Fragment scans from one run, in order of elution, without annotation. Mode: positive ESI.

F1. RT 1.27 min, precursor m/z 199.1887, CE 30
No.	m/z	I(rel)
1	199.189	100
2	74.097	1

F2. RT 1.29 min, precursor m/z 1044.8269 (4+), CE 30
No.	m/z	I(rel)
1	1384.798	57
2	1230.205	64
3	923.543	59
4	866.372	100
5	360.122	57
6	211.144	59
7	183.149	58
8	120.081	73
9	86.097	60
10	70.065	66

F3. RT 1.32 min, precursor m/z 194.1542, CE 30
No.	m/z	I(rel)
1	194.154	100
2	135.044	4
3	104.070	2
4	98.060	1

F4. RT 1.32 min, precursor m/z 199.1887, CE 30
No.	m/z	I(rel)
1	199.189	100
2	74.097	2

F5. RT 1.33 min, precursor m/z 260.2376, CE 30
No.	m/z	I(rel)
1	260.237	100
2	260.095	3

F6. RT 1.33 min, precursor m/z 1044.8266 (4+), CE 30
No.	m/z	I(rel)
1	1230.208	61
2	923.545	58
3	866.372	100
4	360.122	59
5	211.144	73
6	183.149	69
7	120.081	94
8	86.097	77
9	72.081	65
10	70.065	83

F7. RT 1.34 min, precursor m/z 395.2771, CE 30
No.	m/z	I(rel)
1	395.278	100
2	80.948	1

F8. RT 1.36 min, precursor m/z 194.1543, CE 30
No.	m/z	I(rel)
1	194.154	100
2	135.044	4
3	129.073	1
4	104.071	1
5	98.060	1

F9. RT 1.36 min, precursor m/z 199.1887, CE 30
No.	m/z	I(rel)
1	199.189	100
2	74.097	2

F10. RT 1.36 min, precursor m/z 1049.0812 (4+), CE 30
No.	m/z	I(rel)
1	1385.303	56
2	1384.825	60
3	1230.210	57
4	880.387	78
5	211.144	78
6	190.053	74
7	183.150	59
8	120.081	100
9	86.097	73
10	70.065	80

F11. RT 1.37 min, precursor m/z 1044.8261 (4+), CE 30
No.	m/z	I(rel)
1	1385.316	55
2	1230.209	72
3	866.370	100
4	360.122	60
5	211.144	84
6	183.150	61
7	120.081	92
8	86.097	87
9	72.081	61
10	70.065	99

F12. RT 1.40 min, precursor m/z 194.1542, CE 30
No.	m/z	I(rel)
1	194.154	100
2	135.044	4
3	129.073	1
4	104.071	2
5	98.060	1

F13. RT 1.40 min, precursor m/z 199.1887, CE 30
No.	m/z	I(rel)
1	199.189	100
2	74.097	2

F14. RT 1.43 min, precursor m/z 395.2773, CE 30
No.	m/z	I(rel)
1	395.277	100
2	214.847	1

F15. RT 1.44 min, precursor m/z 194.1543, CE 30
No.	m/z	I(rel)
1	194.154	100
2	135.044	4
3	104.071	2
4	98.060	1

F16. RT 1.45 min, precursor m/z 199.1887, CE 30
No.	m/z	I(rel)
1	199.189	100
2	115.076	2
3	97.065	1
4	74.096	1

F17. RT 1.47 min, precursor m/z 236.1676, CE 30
No.	m/z	I(rel)
1	236.168	41
2	219.047	44
3	171.121	18
4	141.001	8
5	135.084	9
6	133.104	16
7	105.074	2
8	104.071	100
9	95.049	3
10	73.004	2

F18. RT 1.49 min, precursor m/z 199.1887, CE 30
No.	m/z	I(rel)
1	199.189	100
2	74.097	1

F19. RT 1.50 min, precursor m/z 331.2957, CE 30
No.	m/z	I(rel)
1	240.233	100
2	215.105	76
3	128.842	15
4	92.922	14
5	90.890	15
6	86.085	14
7	80.948	28

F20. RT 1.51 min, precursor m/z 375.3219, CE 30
No.	m/z	I(rel)
1	219.171	92
2	219.149	91
3	173.118	74
4	172.134	75
5	135.080	89
6	109.100	72
7	107.086	73
8	93.070	100
9	80.948	82
10	79.054	68

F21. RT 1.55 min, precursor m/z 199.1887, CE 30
No.	m/z	I(rel)
1	199.189	100
2	74.097	1

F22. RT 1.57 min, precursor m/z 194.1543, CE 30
No.	m/z	I(rel)
1	194.154	100
2	135.044	4
3	129.073	1
4	104.070	2
5	98.060	1

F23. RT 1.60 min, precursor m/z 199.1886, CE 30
No.	m/z	I(rel)
1	199.189	100
2	100.076	1
3	74.096	2

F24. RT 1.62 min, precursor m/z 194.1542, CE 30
No.	m/z	I(rel)
1	194.154	100
2	135.044	4
3	129.073	1
4	104.071	2
5	98.060	1

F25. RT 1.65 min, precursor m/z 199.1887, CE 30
No.	m/z	I(rel)
1	199.189	100
2	74.096	1

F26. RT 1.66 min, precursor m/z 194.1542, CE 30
No.	m/z	I(rel)
1	194.154	100
2	135.044	5
3	129.073	1
4	104.071	2
5	98.060	1

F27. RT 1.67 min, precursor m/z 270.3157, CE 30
No.	m/z	I(rel)
1	270.316	100
2	71.086	1

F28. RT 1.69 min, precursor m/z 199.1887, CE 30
No.	m/z	I(rel)
1	199.189	100
2	100.076	1
3	74.097	2

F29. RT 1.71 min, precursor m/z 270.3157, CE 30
No.	m/z	I(rel)
1	270.316	100
2	270.247	1

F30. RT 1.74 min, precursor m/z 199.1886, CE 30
No.	m/z	I(rel)
1	199.189	100
2	74.097	1

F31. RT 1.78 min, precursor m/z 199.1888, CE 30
No.	m/z	I(rel)
1	199.189	100
2	84.089	1
3	80.948	1
4	74.097	1

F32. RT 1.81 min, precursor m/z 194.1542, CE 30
No.	m/z	I(rel)
1	194.154	100
2	135.044	5
3	129.073	1
4	104.071	2
5	98.060	1

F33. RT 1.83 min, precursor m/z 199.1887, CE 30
No.	m/z	I(rel)
1	199.189	100
2	80.948	1
3	74.097	1

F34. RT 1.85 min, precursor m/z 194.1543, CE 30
No.	m/z	I(rel)
1	194.154	100
2	135.044	4
3	129.073	1
4	104.071	2
5	98.060	1

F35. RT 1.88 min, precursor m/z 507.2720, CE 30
No.	m/z	I(rel)
1	507.272	100
2	359.183	1

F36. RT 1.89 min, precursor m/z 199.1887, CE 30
No.	m/z	I(rel)
1	199.189	100
2	74.096	1

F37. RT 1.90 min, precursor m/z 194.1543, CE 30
No.	m/z	I(rel)
1	194.154	100
2	135.044	4
3	104.071	2
4	98.060	1

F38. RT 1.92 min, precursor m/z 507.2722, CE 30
No.	m/z	I(rel)
1	507.272	100
2	359.185	1

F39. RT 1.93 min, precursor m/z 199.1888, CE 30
No.	m/z	I(rel)
1	199.189	100
2	80.948	1
3	74.097	1

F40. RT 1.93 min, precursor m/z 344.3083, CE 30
No.	m/z	I(rel)
1	344.308	100
2	268.300	16
3	120.058	1
4	86.074	1
5	80.948	1

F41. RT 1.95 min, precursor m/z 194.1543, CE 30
No.	m/z	I(rel)
1	194.154	100
2	135.044	5
3	129.073	1
4	104.071	2
5	98.060	2

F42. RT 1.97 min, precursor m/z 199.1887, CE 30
No.	m/z	I(rel)
1	199.189	100
2	80.948	1
3	74.096	2

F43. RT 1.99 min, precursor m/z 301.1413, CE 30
No.	m/z	I(rel)
1	301.142	100
2	106.065	1

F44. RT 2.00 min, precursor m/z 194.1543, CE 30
No.	m/z	I(rel)
1	194.154	100
2	135.044	4
3	104.071	2
4	98.060	2

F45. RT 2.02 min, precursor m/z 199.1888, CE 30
No.	m/z	I(rel)
1	199.189	100
2	100.076	1
3	80.948	1
4	74.096	2

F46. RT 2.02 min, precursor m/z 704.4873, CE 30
No.	m/z	I(rel)
1	704.487	12
2	184.074	100
3	125.000	3
4	86.097	7

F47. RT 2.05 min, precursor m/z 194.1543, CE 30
No.	m/z	I(rel)
1	194.154	100
2	135.044	4
3	129.073	1
4	104.071	2
5	98.060	1

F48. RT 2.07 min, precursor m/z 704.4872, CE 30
No.	m/z	I(rel)
1	704.487	9
2	184.074	100
3	125.000	4
4	86.097	8

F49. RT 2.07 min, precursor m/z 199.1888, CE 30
No.	m/z	I(rel)
1	199.189	100
2	74.097	2

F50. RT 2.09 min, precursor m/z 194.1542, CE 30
No.	m/z	I(rel)
1	194.154	100
2	135.044	3
3	129.073	1
4	104.071	2
5	98.060	2

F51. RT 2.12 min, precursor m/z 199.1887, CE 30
No.	m/z	I(rel)
1	199.189	100
2	74.097	2

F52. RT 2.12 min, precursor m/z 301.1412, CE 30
No.	m/z	I(rel)
1	301.143	100
2	219.843	1

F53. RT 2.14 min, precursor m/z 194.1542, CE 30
No.	m/z	I(rel)
1	194.154	100
2	135.044	5
3	129.073	1
4	104.071	2
5	98.060	1

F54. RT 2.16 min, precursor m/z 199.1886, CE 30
No.	m/z	I(rel)
1	199.189	100
2	100.076	1
3	74.097	2

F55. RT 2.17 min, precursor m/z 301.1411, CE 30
No.	m/z	I(rel)
1	301.143	100
2	219.107	1
3	121.101	1
4	106.065	3

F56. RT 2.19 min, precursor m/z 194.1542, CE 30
No.	m/z	I(rel)
1	194.154	100
2	135.044	4
3	129.073	1
4	104.071	4
5	98.060	1

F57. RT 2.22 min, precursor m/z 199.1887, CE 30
No.	m/z	I(rel)
1	199.189	100
2	100.076	1
3	74.097	1

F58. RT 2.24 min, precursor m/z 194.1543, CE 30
No.	m/z	I(rel)
1	194.154	100
2	135.044	5
3	129.073	1
4	104.071	2
5	98.060	1

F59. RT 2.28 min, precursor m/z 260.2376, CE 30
No.	m/z	I(rel)
1	260.238	100
2	260.096	3

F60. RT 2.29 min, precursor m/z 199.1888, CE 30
No.	m/z	I(rel)
1	199.189	100
2	74.097	2

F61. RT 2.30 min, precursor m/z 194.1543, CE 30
No.	m/z	I(rel)
1	194.154	100
2	135.044	5
3	129.073	1
4	104.071	3
5	98.060	1

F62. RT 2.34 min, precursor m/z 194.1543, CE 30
No.	m/z	I(rel)
1	194.154	100
2	135.044	4
3	129.073	1
4	104.071	2
5	98.060	2

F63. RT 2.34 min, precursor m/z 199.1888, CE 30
No.	m/z	I(rel)
1	199.189	100
2	100.076	1
3	80.948	1
4	74.096	1

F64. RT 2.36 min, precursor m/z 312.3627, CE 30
No.	m/z	I(rel)
1	312.363	100
2	78.092	1
3	78.087	1

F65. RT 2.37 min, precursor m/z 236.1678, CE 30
No.	m/z	I(rel)
1	236.168	51
2	219.109	3
3	219.048	38
4	171.120	23
5	141.000	11
6	135.084	8
7	133.105	12
8	105.073	2
9	104.071	100

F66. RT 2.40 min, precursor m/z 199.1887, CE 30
No.	m/z	I(rel)
1	199.189	100
2	149.132	1
3	74.097	2

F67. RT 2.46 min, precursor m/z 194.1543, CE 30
No.	m/z	I(rel)
1	194.154	100
2	135.044	4
3	129.073	1
4	104.071	2
5	98.060	1

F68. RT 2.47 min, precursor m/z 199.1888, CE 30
No.	m/z	I(rel)
1	199.189	100
2	100.076	1
3	74.097	2

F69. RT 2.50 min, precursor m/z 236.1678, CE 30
No.	m/z	I(rel)
1	236.168	48
2	219.114	4
3	219.048	44
4	171.120	19
5	159.083	3
6	143.090	3
7	141.001	13
8	135.084	5
9	133.104	14
10	104.071	100

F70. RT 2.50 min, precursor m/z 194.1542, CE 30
No.	m/z	I(rel)
1	194.154	100
2	135.044	4
3	104.071	2
4	98.060	1

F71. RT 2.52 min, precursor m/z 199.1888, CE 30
No.	m/z	I(rel)
1	199.189	100
2	74.097	2

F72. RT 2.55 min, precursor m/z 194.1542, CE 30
No.	m/z	I(rel)
1	194.154	100
2	135.044	4
3	129.073	1
4	104.071	2
5	98.060	2

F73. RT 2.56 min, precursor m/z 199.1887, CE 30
No.	m/z	I(rel)
1	199.189	100
2	74.097	2

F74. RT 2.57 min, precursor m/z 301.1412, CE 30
No.	m/z	I(rel)
1	301.144	100
2	107.068	1
3	106.065	2

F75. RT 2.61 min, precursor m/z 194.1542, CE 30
No.	m/z	I(rel)
1	194.154	100
2	135.044	4
3	129.073	2
4	104.071	4
5	98.060	1

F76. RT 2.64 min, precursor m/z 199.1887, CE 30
No.	m/z	I(rel)
1	199.189	100
2	74.097	2

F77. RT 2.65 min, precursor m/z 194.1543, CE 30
No.	m/z	I(rel)
1	194.154	100
2	135.044	4
3	129.073	1
4	104.071	3
5	98.060	1

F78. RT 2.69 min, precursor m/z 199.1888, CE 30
No.	m/z	I(rel)
1	199.189	100
2	100.076	1
3	74.096	1

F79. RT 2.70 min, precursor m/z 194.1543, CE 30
No.	m/z	I(rel)
1	194.154	100
2	135.044	4
3	129.073	1
4	104.071	3
5	98.060	1

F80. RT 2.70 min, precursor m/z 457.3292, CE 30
No.	m/z	I(rel)
1	457.330	100
2	350.411	1
3	333.765	1
4	292.180	1
5	219.130	1

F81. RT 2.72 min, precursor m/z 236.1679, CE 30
No.	m/z	I(rel)
1	236.168	39
2	219.119	2
3	219.048	39
4	171.120	17
5	143.089	3
6	141.001	10
7	135.084	7
8	133.104	11
9	105.073	3
10	104.071	100

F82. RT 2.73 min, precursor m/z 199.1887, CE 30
No.	m/z	I(rel)
1	199.189	100
2	100.076	1
3	74.097	1

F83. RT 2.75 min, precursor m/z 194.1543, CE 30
No.	m/z	I(rel)
1	194.154	100
2	135.044	4
3	129.073	1
4	104.071	2
5	98.060	1

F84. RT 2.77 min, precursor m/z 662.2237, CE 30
No.	m/z	I(rel)
1	662.223	100
2	552.351	1
3	552.255	30
4	442.284	10
5	344.308	37
6	282.944	1
7	268.300	1
8	172.977	10
9	120.058	43
10	84.081	20

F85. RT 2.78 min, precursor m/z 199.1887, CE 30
No.	m/z	I(rel)
1	199.189	100
2	100.076	1
3	74.097	2

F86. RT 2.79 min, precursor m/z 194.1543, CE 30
No.	m/z	I(rel)
1	194.154	100
2	135.044	4
3	129.073	1
4	104.071	4
5	98.060	1

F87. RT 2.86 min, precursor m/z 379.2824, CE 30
No.	m/z	I(rel)
1	379.282	100

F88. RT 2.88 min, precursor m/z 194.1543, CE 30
No.	m/z	I(rel)
1	194.154	100
2	135.044	4
3	129.073	1
4	104.071	3
5	98.060	1

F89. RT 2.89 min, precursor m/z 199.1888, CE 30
No.	m/z	I(rel)
1	199.189	100
2	74.096	2

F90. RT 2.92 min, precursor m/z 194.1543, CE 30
No.	m/z	I(rel)
1	194.154	100
2	135.044	4
3	129.073	1
4	104.071	2
5	98.060	1

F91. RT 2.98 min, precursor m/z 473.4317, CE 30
No.	m/z	I(rel)
1	88.112	100
2	88.076	9

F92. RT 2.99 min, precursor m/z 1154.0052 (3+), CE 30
No.	m/z	I(rel)
1	1479.870	20
2	1304.299	25
3	1230.773	22
4	604.300	22
5	485.243	54
6	390.169	44
7	372.159	100
8	354.148	23
9	289.122	22
10	86.096	56

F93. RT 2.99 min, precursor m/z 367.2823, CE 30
No.	m/z	I(rel)
1	367.391	1
2	367.282	100
3	367.174	1

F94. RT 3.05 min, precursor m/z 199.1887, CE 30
No.	m/z	I(rel)
1	199.189	100
2	74.096	1

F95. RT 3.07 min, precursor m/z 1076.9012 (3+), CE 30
No.	m/z	I(rel)
1	873.495	27
2	774.405	46
3	685.322	27
4	675.358	47
5	503.217	50
6	489.278	59
7	404.149	100
8	376.154	59
9	291.065	61
10	86.097	65

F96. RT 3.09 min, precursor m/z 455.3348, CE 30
No.	m/z	I(rel)
1	455.334	100
2	113.838	1

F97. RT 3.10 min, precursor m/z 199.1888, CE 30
No.	m/z	I(rel)
1	199.189	100
2	100.075	1
3	74.097	2

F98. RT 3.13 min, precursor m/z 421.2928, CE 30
No.	m/z	I(rel)
1	421.293	100
2	361.272	1
3	339.289	2
4	184.074	1

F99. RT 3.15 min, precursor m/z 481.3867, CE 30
No.	m/z	I(rel)
1	481.387	100
2	421.294	2
3	151.112	2
4	109.101	1
5	82.945	37
6	80.948	4

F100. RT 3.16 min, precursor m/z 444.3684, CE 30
No.	m/z	I(rel)
1	444.366	100
2	255.999	26
3	219.119	35
4	184.074	33

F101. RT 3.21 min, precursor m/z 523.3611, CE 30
No.	m/z	I(rel)
1	523.361	100
2	215.052	1
3	211.095	1
4	130.834	1

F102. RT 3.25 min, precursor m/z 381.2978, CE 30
No.	m/z	I(rel)
1	381.298	100
2	95.320	1

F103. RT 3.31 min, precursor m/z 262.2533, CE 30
No.	m/z	I(rel)
1	262.319	1
2	262.253	100
3	262.201	1
4	262.188	1

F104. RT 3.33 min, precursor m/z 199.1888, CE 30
No.	m/z	I(rel)
1	199.189	100
2	100.076	1
3	74.097	1

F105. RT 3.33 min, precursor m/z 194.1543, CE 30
No.	m/z	I(rel)
1	194.154	100
2	135.044	3
3	129.073	1
4	104.071	4
5	98.061	2

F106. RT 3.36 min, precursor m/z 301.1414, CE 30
No.	m/z	I(rel)
1	301.142	100
2	217.917	1

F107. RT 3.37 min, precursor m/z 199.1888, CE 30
No.	m/z	I(rel)
1	199.189	100
2	100.075	1
3	83.086	1
4	80.948	1
5	74.097	1

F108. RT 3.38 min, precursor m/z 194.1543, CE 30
No.	m/z	I(rel)
1	194.154	100
2	135.044	3
3	129.073	1
4	104.071	3
5	98.060	1

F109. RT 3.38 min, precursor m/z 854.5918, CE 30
No.	m/z	I(rel)
1	836.581	10
2	184.073	100
3	125.000	4
4	86.097	8

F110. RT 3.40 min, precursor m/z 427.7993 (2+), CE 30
No.	m/z	I(rel)
1	671.523	3
2	335.258	8
3	317.248	5
4	184.074	100
5	165.128	3
6	125.000	5
7	104.107	3
8	95.086	5
9	86.097	10
10	81.070	6

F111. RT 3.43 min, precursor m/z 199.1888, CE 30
No.	m/z	I(rel)
1	199.189	100
2	74.096	1

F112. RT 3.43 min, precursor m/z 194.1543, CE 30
No.	m/z	I(rel)
1	194.154	100
2	135.044	3
3	129.073	2
4	104.071	5
5	98.060	1

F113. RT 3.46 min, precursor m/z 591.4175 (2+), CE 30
No.	m/z	I(rel)
1	591.418	100
2	499.355	1
3	147.847	1

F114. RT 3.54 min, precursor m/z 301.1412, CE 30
No.	m/z	I(rel)
1	301.142	100
2	106.066	1

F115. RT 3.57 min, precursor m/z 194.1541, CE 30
No.	m/z	I(rel)
1	194.154	100
2	135.044	3
3	129.073	2
4	104.071	4
5	98.060	2

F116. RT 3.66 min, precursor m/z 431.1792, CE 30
No.	m/z	I(rel)
1	431.179	100
2	416.155	2
3	415.147	1
4	184.073	2

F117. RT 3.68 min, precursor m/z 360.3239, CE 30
No.	m/z	I(rel)
1	360.324	100
2	90.077	1

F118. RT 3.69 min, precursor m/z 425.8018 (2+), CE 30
No.	m/z	I(rel)
1	668.535	3
2	667.531	10
3	425.802	8
4	387.289	10
5	331.264	8
6	184.074	100
7	175.148	3
8	125.000	4
9	86.097	9
10	81.070	4

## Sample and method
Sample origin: Arabidopsis thaliana
Mass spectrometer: Thermo Q Exactive HF hybrid Orbitrap
Material: plant tissue
Method: lipidomics, CSH C18, positive mode
Title: Arabidopsis Nit1 knockout metabolomics
